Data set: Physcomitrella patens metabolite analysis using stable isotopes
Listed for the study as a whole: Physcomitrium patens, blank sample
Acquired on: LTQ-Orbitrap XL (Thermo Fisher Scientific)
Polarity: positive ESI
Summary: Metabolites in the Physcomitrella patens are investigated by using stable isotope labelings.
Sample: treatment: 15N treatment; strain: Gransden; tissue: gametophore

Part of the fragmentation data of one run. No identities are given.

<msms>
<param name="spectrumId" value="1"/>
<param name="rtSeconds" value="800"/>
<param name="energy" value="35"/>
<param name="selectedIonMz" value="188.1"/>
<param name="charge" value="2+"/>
<mz_values>58.0 59.0 60.1 61.1 72.1 107.1 108.1 126.2 127.1 136.1 141.3 142.3 155.8 156.8 158.9 170.1 179.0 179.8 193.3 210.2 211.1 217.2 218.2 232.2 233.2 234.2 260.3 269.0 302.2 303.2 304.3 305.4 316.2 317.2 318.3 319.1</mz_values>
<intensity_values>2395 2898 1824 279 462 10000 317 3379 884 148 272 294 2610 1040 208 5264 1859 434 180 8076 1814 1729 926 5210 1118 158 361 143 7617 2339 1202 330 2930 4026 1119 162</intensity_values>
</msms>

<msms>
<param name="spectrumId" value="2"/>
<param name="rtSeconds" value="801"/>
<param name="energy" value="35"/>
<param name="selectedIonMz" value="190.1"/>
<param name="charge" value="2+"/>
<mz_values>58.0 59.0 60.0 61.0 87.2 107.1 108.1 128.1 129.2 145.2 157.0 171.0 172.2 180.0 181.0 210.2 211.2 212.2 213.3 218.2 219.1 233.2 234.2 235.1 236.2 302.2 303.3 304.4 305.3 306.2 307.3 317.4 318.3 319.2 320.3 321.3</mz_values>
<intensity_values>469 2605 2355 983 507 10000 839 1115 2437 518 3220 8188 1201 1204 986 545 1440 1790 4453 649 1375 824 1371 2791 756 578 1191 1923 4404 890 451 791 1011 2764 1616 635</intensity_values>
</msms>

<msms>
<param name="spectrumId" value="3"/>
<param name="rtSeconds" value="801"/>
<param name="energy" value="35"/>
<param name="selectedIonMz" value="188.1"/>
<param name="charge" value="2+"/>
<mz_values>58.0 59.0 60.1 61.2 72.2 107.1 108.1 126.2 127.2 136.0 141.2 142.1 155.5 156.2 156.8 158.4 170.1 178.9 179.7 210.1 211.3 217.2 218.2 232.2 233.2 234.2 260.3 302.2 303.3 304.3 305.3 316.3 317.2 318.3 319.4</mz_values>
<intensity_values>2223 2510 1195 184 185 10000 478 3135 538 165 112 162 631 811 427 216 3950 870 565 6548 1663 1622 558 4211 1182 180 406 5825 2097 668 298 2798 3237 883 117</intensity_values>
</msms>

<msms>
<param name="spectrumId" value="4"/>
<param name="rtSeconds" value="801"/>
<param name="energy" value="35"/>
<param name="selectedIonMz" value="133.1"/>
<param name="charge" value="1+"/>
<mz_values>87.1</mz_values>
<intensity_values>10000</intensity_values>
</msms>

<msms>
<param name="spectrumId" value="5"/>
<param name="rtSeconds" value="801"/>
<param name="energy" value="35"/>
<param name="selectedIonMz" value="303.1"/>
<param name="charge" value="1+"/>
<mz_values>105.0 123.0 136.1 137.2 138.2 161.1 181.1 190.2 196.2 197.1 204.1 205.2 217.1 218.3 242.2 257.1 284.2 285.1</mz_values>
<intensity_values>212 10000 602 271 214 169 1699 260 114 198 2194 900 612 112 317 121 176 607</intensity_values>
</msms>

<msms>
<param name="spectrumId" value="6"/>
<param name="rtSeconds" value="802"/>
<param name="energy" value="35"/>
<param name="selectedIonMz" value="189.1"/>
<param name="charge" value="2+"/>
<mz_values>58.0 59.0 60.0 61.1 107.0 108.0 126.1 127.1 128.2 129.2 143.0 157.1 159.3 171.1 180.1 210.2 211.2 212.2 213.3 217.2 218.3 219.2 232.2 233.2 234.2 235.1 302.2 303.2 304.2 305.3 306.3 316.4 317.3 318.2 319.3 320.1</mz_values>
<intensity_values>793 2229 1510 487 7759 742 405 1120 1279 426 330 3042 254 10000 2080 851 1932 3452 828 515 557 439 529 1159 2031 544 611 2603 2465 1050 406 412 1271 2002 1653 322</intensity_values>
</msms>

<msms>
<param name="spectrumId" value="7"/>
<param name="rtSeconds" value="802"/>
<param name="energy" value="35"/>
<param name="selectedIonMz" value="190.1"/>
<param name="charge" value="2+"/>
<mz_values>58.0 59.1 60.0 61.1 87.1 107.0 108.1 127.1 128.2 129.2 149.1 157.1 171.1 172.2 180.3 181.3 210.1 211.2 212.2 213.2 214.3 219.2 233.2 234.2 235.3 236.3 303.2 304.2 305.2 306.3 307.3 317.3 318.3 319.3 320.2 321.3</mz_values>
<intensity_values>432 2769 2559 1127 1002 10000 1267 541 741 2603 1348 1890 6450 485 1335 614 459 1324 1838 4785 815 1719 492 1041 2656 448 1439 2063 5747 801 1056 679 1240 3149 1754 555</intensity_values>
</msms>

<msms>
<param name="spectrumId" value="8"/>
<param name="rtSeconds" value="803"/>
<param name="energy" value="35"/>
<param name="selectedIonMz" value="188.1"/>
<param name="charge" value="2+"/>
<mz_values>58.0 59.0 60.1 61.0 72.0 107.1 108.0 126.2 127.0 135.3 136.2 155.5 156.2 156.8 158.7 160.2 165.2 170.1 179.0 179.7 193.3 210.2 211.3 217.1 218.2 219.2 232.2 233.2 260.3 302.2 303.3 304.3 305.3 316.3 317.2 318.2</mz_values>
<intensity_values>2839 2947 1661 153 239 10000 567 3823 643 184 328 801 504 479 482 128 224 2908 602 638 144 7451 1902 2208 502 129 4949 1179 217 7832 1903 997 298 3291 3655 1177</intensity_values>
</msms>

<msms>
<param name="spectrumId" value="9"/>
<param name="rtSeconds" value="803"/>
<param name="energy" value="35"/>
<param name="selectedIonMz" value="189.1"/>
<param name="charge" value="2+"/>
<mz_values>58.0 59.0 60.0 61.2 107.0 108.1 126.0 127.2 128.1 129.2 143.0 157.0 157.9 171.2 180.0 210.2 211.2 212.1 213.3 217.2 218.1 219.1 232.3 233.2 234.2 235.3 302.3 303.2 304.2 305.2 306.2 316.3 317.3 318.2 319.2 320.3</mz_values>
<intensity_values>1080 2103 2070 659 9302 586 623 1334 1550 335 343 2769 265 10000 1274 1002 2520 3323 997 584 1149 1005 437 1753 2008 522 841 2827 3435 1118 638 446 1500 2632 2075 482</intensity_values>
</msms>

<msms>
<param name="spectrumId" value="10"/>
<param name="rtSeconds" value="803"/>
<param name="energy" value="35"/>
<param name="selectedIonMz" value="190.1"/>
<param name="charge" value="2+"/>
<mz_values>59.0 60.0 61.1 73.2 87.1 107.1 108.0 128.5 129.1 130.1 137.1 145.2 157.1 160.2 172.2 181.2 212.2 213.2 214.3 219.1 220.2 235.2 236.2 237.3 259.1 263.2 305.2 306.2 307.2 308.4 319.2 320.2 321.3 322.3</mz_values>
<intensity_values>2238 2568 1266 471 285 10000 1055 106 3381 263 191 147 119 520 516 1037 334 8062 867 2012 692 4348 875 334 113 377 6670 1196 940 222 3562 3125 902 108</intensity_values>
</msms>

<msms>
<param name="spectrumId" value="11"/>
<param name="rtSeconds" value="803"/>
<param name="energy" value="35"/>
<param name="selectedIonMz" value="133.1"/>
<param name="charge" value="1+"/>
<mz_values>87.1</mz_values>
<intensity_values>10000</intensity_values>
</msms>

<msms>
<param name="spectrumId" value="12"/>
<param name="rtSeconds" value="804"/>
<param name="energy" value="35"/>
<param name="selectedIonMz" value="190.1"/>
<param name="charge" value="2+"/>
<mz_values>58.1 59.1 60.0 61.1 87.2 107.0 108.1 127.3 128.2 129.2 157.0 160.3 171.2 181.1 211.2 212.2 213.2 214.2 218.2 219.2 220.2 233.2 234.2 235.2 236.2 302.3 303.3 304.3 305.2 306.2 307.3 317.2 318.2 319.3 320.2 321.3</mz_values>
<intensity_values>671 3230 2438 1260 1227 10000 1039 676 815 2455 1682 374 3433 1031 1255 1407 5742 406 484 1599 505 860 1293 3223 577 476 1101 1831 4756 942 427 798 826 2854 1879 634</intensity_values>
</msms>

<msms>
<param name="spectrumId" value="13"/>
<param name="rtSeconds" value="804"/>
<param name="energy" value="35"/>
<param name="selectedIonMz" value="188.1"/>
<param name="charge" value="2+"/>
<mz_values>58.0 59.0 60.1 61.1 72.1 107.0 108.2 126.1 127.1 136.2 141.8 155.9 156.7 158.8 160.2 170.1 179.4 180.2 192.9 210.2 211.2 217.2 218.3 232.1 233.3 234.2 260.3 261.1 302.2 303.2 304.4 305.4 316.2 317.2 318.2</mz_values>
<intensity_values>2036 2358 1852 209 387 10000 526 3401 685 116 122 632 410 184 101 2039 1137 135 181 6714 2072 2001 595 4355 1241 155 122 171 5576 2742 771 290 3198 3481 1309</intensity_values>
</msms>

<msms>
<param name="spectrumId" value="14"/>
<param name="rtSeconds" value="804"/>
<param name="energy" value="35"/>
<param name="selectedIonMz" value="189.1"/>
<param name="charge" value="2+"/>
<mz_values>58.1 59.0 60.0 61.1 107.1 108.0 126.1 127.2 128.1 129.2 157.1 159.5 171.1 180.0 180.7 210.3 211.2 212.2 213.3 217.2 218.1 219.3 232.2 233.2 234.2 235.3 302.2 303.3 304.2 305.3 306.3 316.2 317.2 318.3 319.3 320.3</mz_values>
<intensity_values>961 2891 1987 801 10000 767 716 1353 1226 494 2522 394 6626 1065 409 1208 3215 3733 630 867 926 982 674 2177 2177 646 696 3391 3623 1526 488 435 1790 2903 2090 643</intensity_values>
</msms>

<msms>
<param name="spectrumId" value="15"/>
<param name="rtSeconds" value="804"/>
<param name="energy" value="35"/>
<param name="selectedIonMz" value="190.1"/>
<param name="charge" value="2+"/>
<mz_values>59.0 60.0 61.1 73.1 85.9 87.1 107.1 108.1 128.2 129.1 130.2 137.1 157.3 160.3 172.0 173.2 181.1 182.0 212.2 213.2 214.3 218.3 219.1 220.3 221.4 235.1 236.2 237.1 263.1 305.2 306.2 307.3 308.3 319.2 320.2 321.3</mz_values>
<intensity_values>2766 2871 1627 318 127 293 10000 947 201 3882 261 254 233 617 364 115 1095 175 368 7036 929 109 2074 665 130 4299 767 253 456 8481 1498 1121 211 3750 3196 1063</intensity_values>
</msms>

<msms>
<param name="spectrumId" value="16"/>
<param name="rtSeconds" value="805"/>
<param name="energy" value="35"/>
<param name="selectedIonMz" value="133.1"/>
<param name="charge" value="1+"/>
<mz_values>87.2</mz_values>
<intensity_values>10000</intensity_values>
</msms>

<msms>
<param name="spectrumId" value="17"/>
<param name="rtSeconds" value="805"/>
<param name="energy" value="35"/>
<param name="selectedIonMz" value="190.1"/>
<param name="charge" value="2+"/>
<mz_values>58.1 59.1 60.2 61.1 87.1 107.0 108.1 127.1 128.2 129.1 156.8 159.4 160.2 171.1 180.5 210.4 211.3 212.2 213.3 214.4 219.2 233.3 234.2 235.2 236.2 263.0 303.3 304.5 305.3 306.3 307.3 317.4 318.2 319.2 320.2 321.1</mz_values>
<intensity_values>665 2705 3003 1270 1008 10000 1310 777 1149 2373 836 580 519 1653 411 564 1061 2159 4734 602 2081 905 1097 2971 512 485 1929 1729 3816 1268 370 874 705 2700 2678 601</intensity_values>
</msms>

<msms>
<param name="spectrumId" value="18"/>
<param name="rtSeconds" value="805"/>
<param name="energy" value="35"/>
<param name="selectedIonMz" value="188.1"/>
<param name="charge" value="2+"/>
<mz_values>58.0 59.0 60.2 61.1 72.1 107.0 108.1 126.1 127.1 135.3 156.0 156.8 158.8 170.2 178.9 179.7 210.2 211.2 217.1 218.2 232.1 233.1 234.2 260.3 302.2 303.2 304.4 305.4 316.2 317.2 318.3</mz_values>
<intensity_values>1941 2144 1699 146 331 10000 302 3457 648 280 453 215 195 955 206 778 6553 1370 1650 826 4614 1049 161 423 5420 1656 947 400 3516 3350 780</intensity_values>
</msms>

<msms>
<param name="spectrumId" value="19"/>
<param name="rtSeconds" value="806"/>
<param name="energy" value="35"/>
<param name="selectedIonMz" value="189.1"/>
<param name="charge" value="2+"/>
<mz_values>58.0 59.0 60.0 61.2 107.0 108.1 126.0 127.1 128.2 129.1 157.1 171.1 180.1 180.9 210.2 211.2 212.2 213.2 217.2 218.2 219.2 232.4 233.3 234.3 235.2 261.8 302.2 303.2 304.2 305.2 306.3 316.4 317.3 318.3 319.2 320.2</mz_values>
<intensity_values>1089 2485 2529 757 10000 781 681 1617 2103 387 1930 4333 627 475 953 3054 3662 1144 565 820 860 637 1910 2390 627 418 1370 3540 3787 1545 514 472 2118 3723 2101 425</intensity_values>
</msms>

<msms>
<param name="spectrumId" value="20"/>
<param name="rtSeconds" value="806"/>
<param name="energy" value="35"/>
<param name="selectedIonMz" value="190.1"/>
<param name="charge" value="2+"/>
<mz_values>59.0 60.0 61.1 73.1 83.2 87.1 107.0 108.1 128.1 129.1 130.2 145.1 157.1 160.2 172.1 181.3 212.1 213.2 214.3 219.2 220.2 234.0 235.2 236.2 237.3 263.2 264.3 305.2 306.3 307.3 319.2 320.2 321.3 322.4</mz_values>
<intensity_values>2607 2849 1172 163 114 355 10000 1172 225 3623 262 221 108 753 213 1750 300 8359 981 2102 583 158 4814 812 328 393 133 7959 1548 997 3674 3140 1265 115</intensity_values>
</msms>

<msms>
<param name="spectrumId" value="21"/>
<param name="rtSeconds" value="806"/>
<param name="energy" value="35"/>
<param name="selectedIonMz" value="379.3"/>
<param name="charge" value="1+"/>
<mz_values>235.2 262.4 263.2 291.2 318.4 319.3 320.3 333.1 361.1</mz_values>
<intensity_values>144 492 4199 1600 1260 10000 208 125 169</intensity_values>
</msms>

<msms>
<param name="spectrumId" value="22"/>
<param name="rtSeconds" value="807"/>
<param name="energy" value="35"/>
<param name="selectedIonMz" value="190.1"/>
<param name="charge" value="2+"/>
<mz_values>58.0 59.0 60.1 61.1 87.2 107.0 108.1 127.2 128.1 129.1 145.2 157.3 160.4 171.2 180.3 181.2 210.2 211.2 212.2 213.2 214.3 219.3 220.1 233.2 234.2 235.3 303.2 304.3 305.2 306.2 307.3 317.3 318.2 319.2 320.3 321.2</mz_values>
<intensity_values>460 2778 3254 1220 1191 10000 1002 656 861 2683 684 645 449 2069 801 804 622 1239 1744 5308 570 1635 414 835 1080 2715 1301 2418 5000 1012 781 585 1477 2615 2039 565</intensity_values>
</msms>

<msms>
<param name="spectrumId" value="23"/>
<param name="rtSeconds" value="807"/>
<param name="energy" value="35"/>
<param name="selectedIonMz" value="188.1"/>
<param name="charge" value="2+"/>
<mz_values>58.0 59.0 60.0 61.1 72.1 107.0 108.1 126.1 127.1 155.8 156.6 158.7 165.4 170.1 179.5 193.2 210.2 211.2 217.2 218.2 232.2 233.2 234.2 235.2 260.3 275.1 302.3 303.2 304.4 305.4 316.2 317.2 318.3</mz_values>
<intensity_values>2307 2759 1758 139 242 10000 641 3027 654 334 118 396 100 881 836 211 6948 1705 1769 810 3606 1036 227 126 423 114 6528 1929 419 255 3279 2832 858</intensity_values>
</msms>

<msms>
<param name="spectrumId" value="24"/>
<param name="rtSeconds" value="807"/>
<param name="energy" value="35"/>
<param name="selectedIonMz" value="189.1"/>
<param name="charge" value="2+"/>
<mz_values>58.0 59.0 60.1 61.1 107.1 108.1 126.1 127.1 128.0 129.2 156.6 157.3 159.4 171.2 180.3 210.2 211.2 212.2 213.2 217.3 218.1 219.3 232.1 233.2 234.2 235.3 302.2 303.2 304.3 305.2 306.3 316.3 317.3 318.3 319.3 320.4</mz_values>
<intensity_values>1164 2947 2341 780 10000 571 671 1115 1465 471 413 1091 433 3545 1124 1039 2966 3296 1088 619 1237 962 522 1945 2406 757 655 3030 3123 1234 567 285 2059 3154 1791 491</intensity_values>
</msms>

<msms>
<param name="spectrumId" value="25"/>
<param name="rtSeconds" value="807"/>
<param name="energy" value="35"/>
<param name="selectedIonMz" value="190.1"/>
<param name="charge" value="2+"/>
<mz_values>58.9 60.0 61.0 73.1 87.2 107.0 108.1 129.0 130.2 137.3 144.2 145.0 160.2 167.4 172.1 181.1 181.8 212.1 213.2 214.2 219.2 220.3 221.3 235.2 236.3 237.2 263.3 289.1 305.2 306.2 307.3 308.4 319.3 320.2 321.2 322.3</mz_values>
<intensity_values>2549 2732 1289 448 292 10000 1013 3181 116 106 118 144 742 147 179 1237 346 302 7881 733 2089 728 109 5054 710 469 351 126 6924 1121 921 167 3884 3179 939 168</intensity_values>
</msms>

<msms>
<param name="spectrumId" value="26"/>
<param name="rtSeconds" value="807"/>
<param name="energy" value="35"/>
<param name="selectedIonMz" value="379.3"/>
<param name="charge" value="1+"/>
<mz_values>247.3 263.1 291.3 319.2 320.2 361.2</mz_values>
<intensity_values>115 3862 1411 10000 188 180</intensity_values>
</msms>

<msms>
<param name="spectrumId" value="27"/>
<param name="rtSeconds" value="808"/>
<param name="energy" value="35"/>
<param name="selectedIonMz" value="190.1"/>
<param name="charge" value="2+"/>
<mz_values>58.4 59.1 60.0 61.2 87.1 107.1 108.1 127.3 128.1 129.1 145.2 157.1 159.9 171.1 181.1 210.2 211.3 212.3 213.3 214.3 219.2 233.2 234.2 235.3 236.2 237.2 303.3 304.3 305.2 306.4 307.3 317.2 318.2 319.2 320.2 321.3</mz_values>
<intensity_values>520 2239 2266 811 739 10000 792 706 759 2354 975 512 502 1038 839 536 1775 1776 3206 559 1229 523 1299 2489 707 366 1671 1730 3794 1057 409 1061 1416 2961 1581 484</intensity_values>
</msms>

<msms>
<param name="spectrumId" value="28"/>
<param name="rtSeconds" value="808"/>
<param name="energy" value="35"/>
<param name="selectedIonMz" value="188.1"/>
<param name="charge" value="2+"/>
<mz_values>58.0 59.0 60.1 61.1 72.0 107.1 108.0 126.1 127.1 135.5 141.4 142.2 153.3 156.0 156.8 158.7 170.1 179.0 179.8 210.2 211.1 217.2 218.2 232.2 233.3 234.1 260.2 261.1 288.3 302.2 303.3 304.2 305.3 316.2 317.3 318.3</mz_values>
<intensity_values>2230 2551 1268 148 266 10000 458 3257 697 114 123 109 107 347 211 500 665 297 870 6787 1660 1772 746 3733 964 243 208 149 117 5962 1792 455 207 2881 2854 985</intensity_values>
</msms>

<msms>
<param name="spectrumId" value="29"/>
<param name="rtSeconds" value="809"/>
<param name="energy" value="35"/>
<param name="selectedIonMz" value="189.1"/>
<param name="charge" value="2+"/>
<mz_values>58.1 59.0 60.1 61.1 107.0 108.0 126.0 127.2 128.1 129.1 136.3 157.0 159.3 171.2 180.1 210.2 211.1 212.2 213.3 217.2 218.2 219.3 232.2 233.2 234.2 235.2 302.5 303.2 304.2 305.3 306.3 316.3 317.2 318.3 319.2 320.2</mz_values>
<intensity_values>1076 2666 2153 1015 10000 848 501 1647 1395 306 228 903 674 2222 575 1219 2952 3118 935 638 918 1017 531 1567 2181 495 952 2722 3799 1586 522 427 1432 3203 1473 364</intensity_values>
</msms>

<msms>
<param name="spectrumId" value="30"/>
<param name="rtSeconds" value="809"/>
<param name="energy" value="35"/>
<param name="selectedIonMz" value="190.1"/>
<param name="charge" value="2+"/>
<mz_values>59.0 60.1 61.1 73.1 107.0 108.0 128.3 129.2 130.2 137.2 144.1 145.2 151.2 160.3 172.1 181.3 182.2 195.3 212.1 213.2 214.3 219.3 220.3 235.2 236.3 237.3 263.2 289.2 290.2 305.2 306.2 307.3 319.2 320.2 321.3 322.3</mz_values>
<intensity_values>2480 2734 1483 354 10000 1077 149 3875 273 271 188 225 108 884 134 1631 106 136 255 7021 844 1979 635 4297 756 221 203 161 112 7031 1652 1000 4575 3584 1019 101</intensity_values>
</msms>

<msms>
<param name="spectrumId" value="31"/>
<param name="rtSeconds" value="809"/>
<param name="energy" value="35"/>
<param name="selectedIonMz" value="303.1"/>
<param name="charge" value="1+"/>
<mz_values>105.1 123.0 136.1 137.1 138.1 161.1 181.1 190.2 204.1 205.0 217.2 285.2</mz_values>
<intensity_values>152 10000 367 200 164 109 1232 170 1361 804 356 187</intensity_values>
</msms>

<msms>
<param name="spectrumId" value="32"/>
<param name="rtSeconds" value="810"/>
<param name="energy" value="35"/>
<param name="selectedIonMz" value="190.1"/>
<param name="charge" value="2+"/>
<mz_values>58.0 59.0 60.1 61.0 107.0 108.2 126.2 127.3 128.3 129.1 145.1 160.0 171.2 180.9 210.1 211.2 212.3 213.3 214.2 218.4 219.2 220.3 232.4 233.3 234.3 235.2 302.1 303.2 304.3 305.3 306.3 317.3 318.4 319.3 320.2 321.3</mz_values>
<intensity_values>745 2578 2180 1481 10000 649 461 643 1149 2123 1007 854 993 1201 657 1510 1705 4060 891 431 1870 509 435 940 1405 3342 437 1429 1688 4971 1415 611 1404 2168 2542 550</intensity_values>
</msms>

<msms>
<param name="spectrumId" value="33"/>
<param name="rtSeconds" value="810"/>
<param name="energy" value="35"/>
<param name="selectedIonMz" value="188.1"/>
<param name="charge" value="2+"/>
<mz_values>58.0 59.0 60.1 61.1 72.1 107.0 108.2 126.1 127.1 135.4 136.2 154.4 155.5 156.5 158.7 165.3 170.1 179.6 180.3 193.3 210.2 211.2 217.2 218.3 232.2 233.2 235.3 260.3 299.2 302.2 303.3 304.3 305.3 316.3 317.3 318.2</mz_values>
<intensity_values>2384 2729 1680 159 346 10000 415 3235 611 169 110 113 168 149 335 225 475 882 115 166 7456 1874 2489 784 4568 1385 136 360 102 6953 2150 609 397 3894 3267 1511</intensity_values>
</msms>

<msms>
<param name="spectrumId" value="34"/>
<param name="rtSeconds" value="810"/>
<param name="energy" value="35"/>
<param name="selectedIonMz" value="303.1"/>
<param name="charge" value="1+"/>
<mz_values>105.0 122.9 136.0 137.1 138.2 161.2 181.1 190.2 204.1 205.1 217.2 218.2 285.3</mz_values>
<intensity_values>146 10000 481 228 123 109 1228 197 1405 622 341 116 224</intensity_values>
</msms>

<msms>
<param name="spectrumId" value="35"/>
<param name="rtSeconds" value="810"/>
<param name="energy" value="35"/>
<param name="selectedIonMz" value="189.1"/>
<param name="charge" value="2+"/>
<mz_values>58.1 59.0 60.0 61.1 107.0 108.1 126.2 127.1 128.1 129.2 157.3 159.7 171.1 180.2 180.9 210.2 211.2 212.1 213.2 217.3 218.2 219.2 232.2 233.2 234.3 235.3 302.2 303.3 304.2 305.3 306.3 316.6 317.3 318.2 319.3 320.3</mz_values>
<intensity_values>1344 2517 2201 909 10000 695 670 1639 1517 361 355 312 1875 940 565 1034 2566 3430 863 681 1102 1055 628 1718 2603 718 833 3440 3252 1117 611 549 1768 2922 2103 809</intensity_values>
</msms>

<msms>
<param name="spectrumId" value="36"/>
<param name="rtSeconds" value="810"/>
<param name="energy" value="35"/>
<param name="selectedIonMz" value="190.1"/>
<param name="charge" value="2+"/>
<mz_values>59.0 60.0 61.1 73.1 87.1 107.1 108.0 128.2 129.1 130.2 137.1 143.2 144.1 145.2 151.3 160.1 181.2 213.2 214.1 219.2 220.3 234.2 235.2 236.2 237.2 263.4 277.2 278.3 289.3 305.2 306.2 307.3 308.3 319.2 320.2 321.2</mz_values>
<intensity_values>2751 3479 1611 395 224 10000 1163 240 3567 158 124 180 193 227 123 1075 1713 8667 865 2324 690 282 4739 707 239 316 323 178 175 7778 1576 1376 162 4314 3340 1024</intensity_values>
</msms>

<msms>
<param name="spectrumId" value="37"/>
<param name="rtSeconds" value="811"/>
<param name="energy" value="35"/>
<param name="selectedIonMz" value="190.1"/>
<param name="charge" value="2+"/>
<mz_values>58.2 59.1 60.0 61.0 107.0 108.1 127.1 128.2 129.2 145.2 157.1 160.3 171.1 181.0 211.3 212.2 213.2 214.2 217.3 218.3 219.2 220.2 233.3 234.2 235.3 236.1 302.3 303.2 304.3 305.2 306.2 307.2 317.2 318.3 319.3 320.2</mz_values>
<intensity_values>530 2308 2891 1300 10000 927 470 751 1803 848 466 548 1233 887 1072 1300 4326 831 463 405 1554 412 884 857 2588 432 413 1022 1600 4851 1362 650 725 1523 2798 1865</intensity_values>
</msms>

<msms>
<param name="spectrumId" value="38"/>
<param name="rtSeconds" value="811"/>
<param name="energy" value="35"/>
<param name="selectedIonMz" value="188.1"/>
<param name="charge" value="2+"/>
<mz_values>58.0 59.1 60.1 61.1 72.1 107.0 108.1 126.1 127.1 135.3 136.2 155.5 156.2 158.6 170.1 179.7 193.2 210.1 211.1 217.1 218.2 232.2 233.2 234.3 235.4 260.2 261.1 274.3 302.2 303.2 304.4 305.2 316.2 317.2 318.3 319.3</mz_values>
<intensity_values>1990 2812 1519 228 276 10000 582 3271 799 120 127 271 145 333 728 987 129 6665 1530 1759 844 3950 1163 283 156 404 144 200 6587 2255 706 184 2871 2927 984 179</intensity_values>
</msms>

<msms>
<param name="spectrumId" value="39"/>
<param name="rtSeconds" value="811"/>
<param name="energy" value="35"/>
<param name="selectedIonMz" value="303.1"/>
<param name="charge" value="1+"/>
<mz_values>105.1 122.1 123.0 136.1 137.1 138.1 161.1 181.1 190.3 204.1 205.2 217.1 218.2 285.2</mz_values>
<intensity_values>167 276 10000 480 235 146 134 1527 161 1610 687 367 106 316</intensity_values>
</msms>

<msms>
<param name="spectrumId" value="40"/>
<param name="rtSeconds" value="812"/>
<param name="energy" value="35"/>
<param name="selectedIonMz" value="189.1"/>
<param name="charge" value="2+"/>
<mz_values>58.1 59.0 60.1 61.1 107.1 108.1 126.1 127.1 128.1 129.1 157.1 159.3 171.2 180.0 180.8 210.3 211.3 212.2 213.3 217.2 218.1 219.2 232.2 233.2 234.2 235.2 302.2 303.3 304.2 305.3 306.4 316.2 317.2 318.2 319.3 320.3</mz_values>
<intensity_values>901 2932 2302 723 10000 713 526 1272 1382 500 1396 659 2634 919 460 1471 2891 3303 896 654 847 1028 677 1971 2559 605 792 3735 3291 1176 471 562 2006 3743 2073 558</intensity_values>
</msms>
